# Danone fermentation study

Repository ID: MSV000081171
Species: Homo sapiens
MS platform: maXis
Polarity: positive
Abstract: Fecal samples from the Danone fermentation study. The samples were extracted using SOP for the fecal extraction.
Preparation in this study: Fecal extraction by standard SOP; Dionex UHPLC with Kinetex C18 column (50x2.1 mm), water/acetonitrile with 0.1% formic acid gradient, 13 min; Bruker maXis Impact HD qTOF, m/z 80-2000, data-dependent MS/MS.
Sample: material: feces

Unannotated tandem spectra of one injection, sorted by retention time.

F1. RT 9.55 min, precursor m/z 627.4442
m/z | 81.0288 | 99.0795 | 117.0901 | 175.1335 | 186.1261 | 215.1447 | 233.1729 | 247.8297 | 267.1772 | 273.1908 | 291.2164 | 306.2044 | 331.2135 | 351.2244 | 380.2460 | 389.2508 | 409.2693 | 447.2905 | 505.3360 | 563.3710 | 621.4236 | 625.4998
INTENSITY | 49 | 50 | 95 | 65 | 100 | 43 | 42 | 80 | 50 | 62 | 37 | 62 | 46 | 37 | 45 | 77 | 39 | 61 | 63 | 50 | 58 | 62

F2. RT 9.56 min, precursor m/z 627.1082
m/z | 81.0303 | 115.0721 | 117.0896 | 157.1200 | 175.1326 | 186.1249 | 215.1452 | 247.8267 | 248.1639 | 267.1737 | 286.8599 | 302.2097 | 305.8727 | 389.2522 | 447.2932 | 467.3126 | 496.3244 | 505.3323 | 563.3776 | 621.4188 | 625.4988 | 627.1105
INTENSITY | 42 | 46 | 100 | 51 | 50 | 51 | 46 | 67 | 43 | 83 | 41 | 52 | 59 | 55 | 53 | 42 | 43 | 67 | 68 | 78 | 89 | 44

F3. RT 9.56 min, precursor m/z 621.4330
m/z | 81.0292 | 99.0792 | 108.0859 | 117.0893 | 157.1211 | 175.1313 | 186.1237 | 215.1466 | 247.8294 | 267.1782 | 389.2530 | 409.2694 | 438.2881 | 447.2931 | 467.3042 | 496.3341 | 505.3327 | 563.3831 | 618.7450 | 619.0837 | 619.3630 | 619.4112
INTENSITY | 62 | 64 | 45 | 77 | 54 | 58 | 67 | 57 | 98 | 52 | 64 | 69 | 63 | 100 | 54 | 46 | 56 | 47 | 69 | 64 | 85 | 88

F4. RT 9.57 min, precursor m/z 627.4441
m/z | 81.0299 | 99.0779 | 117.0896 | 175.1329 | 186.1242 | 215.1447 | 233.1731 | 244.1634 | 247.8296 | 267.1777 | 273.1897 | 305.8741 | 325.2181 | 389.2490 | 409.2659 | 438.2892 | 447.2891 | 505.3375 | 563.3732 | 621.4163 | 625.5019 | 627.4474
INTENSITY | 81 | 58 | 96 | 47 | 100 | 55 | 43 | 39 | 86 | 52 | 67 | 39 | 46 | 47 | 42 | 43 | 55 | 69 | 43 | 66 | 98 | 63

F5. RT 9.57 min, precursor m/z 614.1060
m/z | 81.0291 | 87.0429 | 99.0787 | 108.0855 | 117.0892 | 137.1054 | 157.1226 | 166.1259 | 175.1306 | 186.1276 | 195.8005 | 196.1395 | 206.1407 | 215.1487 | 233.1734 | 235.1604 | 389.2479 | 447.2955 | 505.3327 | 563.3731 | 611.3951 | 612.4037
INTENSITY | 49 | 43 | 64 | 96 | 100 | 49 | 23 | 33 | 65 | 22 | 27 | 27 | 29 | 59 | 46 | 30 | 35 | 42 | 36 | 31 | 29 | 31

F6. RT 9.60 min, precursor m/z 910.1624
m/z | 87.0446 | 99.0795 | 101.0963 | 108.0850 | 115.0733 | 117.0893 | 137.1044 | 157.1205 | 166.1272 | 173.1136 | 175.1334 | 195.1472 | 204.1555 | 233.1760 | 262.1975 | 291.2171 | 291.7229 | 349.2597 | 465.3360 | 657.4807 | 795.5453 | 893.6107
INTENSITY | 17 | 43 | 34 | 50 | 46 | 100 | 29 | 48 | 21 | 17 | 96 | 18 | 33 | 99 | 36 | 59 | 18 | 18 | 23 | 18 | 15 | 16

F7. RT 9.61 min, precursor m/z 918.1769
m/z | 99.0783 | 115.0736 | 117.0899 | 175.1323 | 186.1232 | 215.1452 | 233.1723 | 244.1664 | 273.1869 | 302.2072 | 331.2252 | 389.2515 | 447.2921 | 505.3341 | 563.3760 | 621.4196 | 679.4589 | 737.5045 | 789.9904 | 795.5401 | 853.5887 | 916.6196
INTENSITY | 36 | 34 | 81 | 73 | 38 | 37 | 44 | 57 | 64 | 34 | 35 | 36 | 43 | 43 | 42 | 60 | 58 | 59 | 40 | 47 | 31 | 100

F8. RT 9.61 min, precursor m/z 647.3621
m/z | 87.0419 | 117.0859 | 168.1235 | 173.1147 | 189.0871 | 219.7974 | 232.1143 | 243.1362 | 316.2913 | 328.2587 | 337.0099 | 337.1063 | 338.1057 | 344.8912 | 426.2411 | 468.3319 | 560.5121 | 628.7631 | 644.4902 | 645.2382 | 645.4865 | 647.3644
INTENSITY | 5 | 4 | 4 | 3 | 4 | 4 | 5 | 4 | 3 | 5 | 5 | 100 | 14 | 4 | 4 | 4 | 5 | 5 | 10 | 4 | 9 | 70

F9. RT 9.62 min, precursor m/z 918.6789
m/z | 99.0775 | 115.0742 | 117.0893 | 157.1202 | 175.1322 | 215.1452 | 233.1742 | 244.1647 | 273.1869 | 302.2061 | 389.2566 | 447.2934 | 505.3341 | 563.3733 | 621.4194 | 679.4619 | 737.5028 | 789.9849 | 795.5417 | 853.5834 | 916.6254 | 917.1287
INTENSITY | 48 | 48 | 100 | 47 | 85 | 54 | 54 | 89 | 86 | 48 | 49 | 56 | 47 | 58 | 57 | 94 | 69 | 56 | 63 | 43 | 99 | 90

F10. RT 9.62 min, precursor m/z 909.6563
m/z | 87.0420 | 99.0778 | 115.0737 | 117.0903 | 157.1227 | 166.1238 | 175.1320 | 186.1237 | 204.1559 | 233.1755 | 234.1801 | 262.1973 | 291.2196 | 320.2379 | 329.2432 | 349.2043 | 349.2570 | 367.2694 | 425.3127 | 465.3459 | 907.6194 | 909.6492
INTENSITY | 58 | 36 | 46 | 92 | 36 | 16 | 100 | 18 | 32 | 74 | 21 | 26 | 56 | 23 | 16 | 17 | 28 | 23 | 31 | 16 | 18 | 25

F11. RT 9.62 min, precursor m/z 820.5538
m/z | 99.0814 | 115.0731 | 117.0916 | 157.1234 | 293.7004 | 371.2400 | 603.4182 | 635.1802 | 764.1880 | 764.5308 | 764.8547 | 764.9256 | 765.2002 | 769.0280 | 798.0590 | 816.0785 | 816.5691 | 817.0717 | 817.6260 | 818.0729 | 818.5787 | 820.5569
INTENSITY | 9 | 6 | 7 | 12 | 7 | 7 | 5 | 5 | 13 | 20 | 13 | 5 | 17 | 6 | 12 | 6 | 6 | 7 | 8 | 28 | 31 | 100

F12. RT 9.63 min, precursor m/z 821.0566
m/z | 81.0304 | 87.0420 | 117.0894 | 157.1211 | 206.1376 | 215.1609 | 216.1694 | 233.1669 | 243.8874 | 764.1927 | 764.5268 | 764.8533 | 765.1877 | 797.5453 | 798.0531 | 817.6052 | 818.0789 | 818.2042 | 818.5788 | 819.0908 | 819.3892 | 821.0535
INTENSITY | 10 | 7 | 15 | 10 | 6 | 9 | 5 | 5 | 5 | 18 | 27 | 15 | 8 | 9 | 8 | 6 | 47 | 6 | 34 | 15 | 5 | 100

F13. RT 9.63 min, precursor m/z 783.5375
m/z | 87.0435 | 99.0781 | 115.0737 | 117.0912 | 157.1169 | 175.1348 | 277.1760 | 305.8759 | 497.3267 | 554.8743 | 679.4599 | 699.9788 | 737.5078 | 764.5261 | 779.5651 | 780.0839 | 780.5037 | 780.6031 | 781.2116 | 781.5316 | 781.8879 | 783.5345
INTENSITY | 21 | 11 | 9 | 13 | 9 | 12 | 7 | 12 | 9 | 8 | 10 | 7 | 7 | 7 | 14 | 10 | 8 | 10 | 30 | 18 | 35 | 100

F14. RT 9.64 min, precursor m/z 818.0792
m/z | 87.0410 | 100.0825 | 101.0923 | 157.1208 | 175.1303 | 200.1144 | 545.3720 | 619.3948 | 764.1941 | 764.5311 | 764.8490 | 765.1858 | 768.5184 | 797.5515 | 798.0533 | 798.5464 | 814.5350 | 815.0414 | 815.5643 | 815.7147 | 816.0615 | 818.0764
INTENSITY | 22 | 11 | 12 | 19 | 14 | 10 | 14 | 10 | 40 | 31 | 33 | 25 | 11 | 22 | 14 | 11 | 72 | 41 | 90 | 18 | 100 | 65

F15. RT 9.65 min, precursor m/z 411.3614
m/z | 85.1005 | 95.0853 | 96.9417 | 101.0621 | 107.0819 | 109.0613 | 111.1137 | 135.1146 | 149.0966 | 161.1335 | 163.1120 | 163.1455 | 175.1100 | 177.0920 | 188.9976 | 193.1957 | 221.7758 | 275.2665 | 328.2703 | 356.2972 | 409.2141 | 411.3619
INTENSITY | 3 | 2 | 3 | 4 | 2 | 2 | 2 | 3 | 3 | 2 | 2 | 7 | 6 | 2 | 2 | 2 | 3 | 4 | 3 | 2 | 2 | 100

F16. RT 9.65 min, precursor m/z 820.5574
m/z | 99.0785 | 101.0944 | 157.1232 | 175.1292 | 385.1486 | 763.8546 | 764.1909 | 764.5250 | 764.8230 | 764.8798 | 765.8731 | 769.0253 | 797.5612 | 798.0493 | 816.5961 | 817.0902 | 817.2014 | 817.6152 | 817.9935 | 818.0744 | 818.5779 | 820.5552
INTENSITY | 6 | 7 | 10 | 5 | 4 | 4 | 11 | 10 | 5 | 7 | 5 | 5 | 11 | 7 | 5 | 6 | 5 | 6 | 5 | 28 | 33 | 100

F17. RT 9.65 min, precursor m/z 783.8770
m/z | 87.0431 | 101.0719 | 161.8388 | 229.1429 | 299.1461 | 524.3329 | 530.8470 | 554.3523 | 621.4103 | 679.4594 | 738.4953 | 763.0139 | 764.1954 | 774.5655 | 780.5159 | 780.5790 | 781.1974 | 781.4567 | 781.5496 | 781.8781 | 782.2317 | 783.8703
INTENSITY | 19 | 6 | 5 | 7 | 6 | 6 | 6 | 6 | 6 | 9 | 7 | 6 | 6 | 5 | 11 | 14 | 7 | 7 | 17 | 30 | 28 | 100

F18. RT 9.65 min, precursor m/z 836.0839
m/z | 87.0433 | 99.0774 | 101.0928 | 115.0747 | 117.0885 | 157.1227 | 175.1324 | 186.1214 | 293.1887 | 363.9089 | 467.8048 | 496.3328 | 525.3655 | 554.3705 | 679.4641 | 795.5420 | 833.0969 | 833.5976 | 833.6359 | 834.1020 | 834.5557 | 836.0810
INTENSITY | 9 | 21 | 10 | 9 | 11 | 12 | 10 | 9 | 9 | 12 | 10 | 11 | 9 | 11 | 11 | 17 | 15 | 17 | 16 | 10 | 9 | 100

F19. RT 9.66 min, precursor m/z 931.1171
m/z | 87.0424 | 99.0786 | 117.0890 | 389.2523 | 447.2926 | 505.3334 | 563.3762 | 564.3790 | 621.4147 | 679.4581 | 737.5038 | 738.5070 | 795.5443 | 853.5825 | 907.6141 | 908.1165 | 911.6240 | 927.6909 | 928.1423 | 928.6462 | 929.1652 | 931.1226
INTENSITY | 13 | 7 | 9 | 10 | 10 | 10 | 12 | 7 | 18 | 15 | 14 | 8 | 10 | 9 | 7 | 8 | 7 | 6 | 14 | 20 | 100 | 94

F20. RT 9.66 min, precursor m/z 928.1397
m/z | 81.0305 | 87.0428 | 99.0792 | 117.0905 | 233.1735 | 389.2567 | 447.2942 | 505.3326 | 563.3791 | 621.4183 | 622.4279 | 679.4629 | 737.5040 | 738.5090 | 795.5464 | 796.5481 | 853.5811 | 854.5913 | 907.6108 | 908.6214 | 911.6268 | 928.1436
INTENSITY | 27 | 59 | 30 | 31 | 20 | 24 | 48 | 53 | 44 | 68 | 30 | 67 | 59 | 27 | 41 | 28 | 40 | 28 | 31 | 24 | 27 | 100

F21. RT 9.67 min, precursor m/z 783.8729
m/z | 81.0289 | 115.0757 | 117.0895 | 124.0824 | 157.1200 | 175.1306 | 215.1423 | 233.1728 | 271.1537 | 331.2117 | 344.9025 | 445.2336 | 505.3257 | 737.5033 | 763.0256 | 776.5488 | 781.2020 | 781.5409 | 781.7298 | 781.8824 | 782.2164 | 783.8729
INTENSITY | 7 | 9 | 14 | 7 | 11 | 6 | 10 | 7 | 7 | 6 | 7 | 6 | 6 | 7 | 6 | 10 | 23 | 16 | 6 | 37 | 19 | 100

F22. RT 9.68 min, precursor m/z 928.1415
m/z | 87.0432 | 99.0809 | 101.0951 | 117.0909 | 215.1451 | 273.1877 | 389.2527 | 447.2913 | 505.3355 | 563.3796 | 621.4147 | 679.4575 | 737.5007 | 738.5127 | 795.5475 | 853.5811 | 907.6161 | 908.1228 | 924.0275 | 925.6612 | 926.1685 | 928.1433
INTENSITY | 26 | 14 | 17 | 22 | 15 | 13 | 18 | 20 | 23 | 25 | 26 | 26 | 26 | 15 | 28 | 20 | 24 | 30 | 13 | 22 | 18 | 100

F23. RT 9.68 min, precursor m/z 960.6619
m/z | 175.1275 | 186.1237 | 233.1763 | 244.1671 | 337.0971 | 505.3415 | 621.4216 | 792.5972 | 793.5965 | 795.5386 | 796.5316 | 873.0771 | 873.5966 | 912.6443 | 931.6494 | 932.1522 | 957.1707 | 957.6877 | 958.0589 | 958.1925 | 958.6776 | 960.6657
INTENSITY | 3 | 5 | 4 | 3 | 7 | 4 | 4 | 6 | 8 | 4 | 3 | 4 | 4 | 3 | 6 | 5 | 5 | 9 | 4 | 12 | 25 | 100

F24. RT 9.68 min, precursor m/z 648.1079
m/z | 81.0345 | 117.0938 | 175.1347 | 227.2040 | 233.1784 | 244.1668 | 247.8235 | 255.1552 | 267.8583 | 273.1906 | 302.2072 | 337.1043 | 338.1088 | 361.2391 | 438.2887 | 467.3088 | 505.3341 | 645.5025 | 646.4326 | 646.5146 | 648.1076
INTENSITY | 5 | 3 | 6 | 3 | 6 | 7 | 4 | 3 | 4 | 3 | 3 | 100 | 15 | 3 | 4 | 4 | 6 | 4 | 5 | 5 | 65

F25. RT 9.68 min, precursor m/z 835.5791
m/z | 87.0427 | 99.0785 | 101.0962 | 115.0728 | 117.0877 | 157.1205 | 175.1339 | 233.1723 | 306.2063 | 389.2558 | 438.2810 | 467.3101 | 496.3285 | 496.8313 | 563.3760 | 583.3983 | 795.5502 | 831.6123 | 832.9233 | 833.1037 | 833.6237 | 835.5776
INTENSITY | 14 | 15 | 11 | 10 | 14 | 8 | 9 | 16 | 11 | 7 | 12 | 15 | 18 | 7 | 9 | 7 | 13 | 10 | 8 | 18 | 11 | 100

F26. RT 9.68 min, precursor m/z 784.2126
m/z | 87.0432 | 117.0888 | 157.1200 | 175.1334 | 186.1209 | 244.1646 | 325.2186 | 389.2620 | 496.3256 | 554.8642 | 561.3715 | 621.4136 | 679.4493 | 737.5018 | 764.5178 | 780.5833 | 781.2037 | 781.5445 | 781.8838 | 782.2241 | 782.5495 | 784.2067
INTENSITY | 19 | 12 | 8 | 8 | 10 | 10 | 10 | 11 | 12 | 8 | 9 | 9 | 8 | 15 | 10 | 10 | 23 | 28 | 29 | 35 | 20 | 100

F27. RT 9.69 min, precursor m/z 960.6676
m/z | 87.0426 | 99.0804 | 117.0888 | 175.1294 | 447.2998 | 621.4232 | 679.4631 | 792.5984 | 796.5368 | 851.5781 | 853.5877 | 911.6169 | 957.1946 | 957.6536 | 957.7052 | 958.0023 | 958.1844 | 958.3337 | 958.5707 | 958.6174 | 958.6974 | 960.6625
INTENSITY | 3 | 3 | 3 | 3 | 2 | 4 | 3 | 3 | 3 | 2 | 4 | 3 | 5 | 6 | 10 | 3 | 13 | 3 | 2 | 3 | 17 | 100

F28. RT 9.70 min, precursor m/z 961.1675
m/z | 99.0801 | 115.0720 | 117.0884 | 175.1319 | 206.1371 | 233.1748 | 337.1072 | 505.3348 | 621.4072 | 677.4429 | 737.4959 | 795.5557 | 853.5872 | 932.1378 | 957.1837 | 957.6790 | 957.9970 | 958.1874 | 958.6893 | 959.1913 | 959.6602 | 961.1685
INTENSITY | 2 | 2 | 3 | 3 | 2 | 2 | 3 | 3 | 2 | 2 | 2 | 2 | 3 | 3 | 4 | 5 | 3 | 22 | 22 | 15 | 38 | 100

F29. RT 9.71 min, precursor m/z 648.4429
m/z | 81.0298 | 101.0958 | 117.0896 | 175.1322 | 186.1236 | 233.1756 | 247.8278 | 273.1859 | 286.8562 | 302.2052 | 337.1037 | 338.1078 | 363.9264 | 447.2928 | 467.3092 | 467.8087 | 503.3208 | 505.3316 | 561.3738 | 646.7700 | 648.4430
INTENSITY | 9 | 3 | 9 | 5 | 4 | 7 | 7 | 3 | 3 | 4 | 86 | 9 | 3 | 7 | 3 | 3 | 3 | 4 | 3 | 4 | 100

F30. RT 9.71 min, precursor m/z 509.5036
m/z | 81.0709 | 89.0572 | 142.9369 | 226.2215 | 242.2991 | 253.2614 | 254.2480 | 255.2488 | 271.2749 | 272.2738 | 281.2955 | 282.2769 | 283.2796 | 299.3039 | 300.3144 | 310.3078 | 327.3297 | 328.3405 | 424.8263 | 506.5395 | 507.2982 | 509.5040
INTENSITY | 4 | 4 | 11 | 13 | 4 | 14 | 98 | 11 | 22 | 6 | 9 | 95 | 13 | 24 | 12 | 7 | 4 | 4 | 5 | 6 | 4 | 100
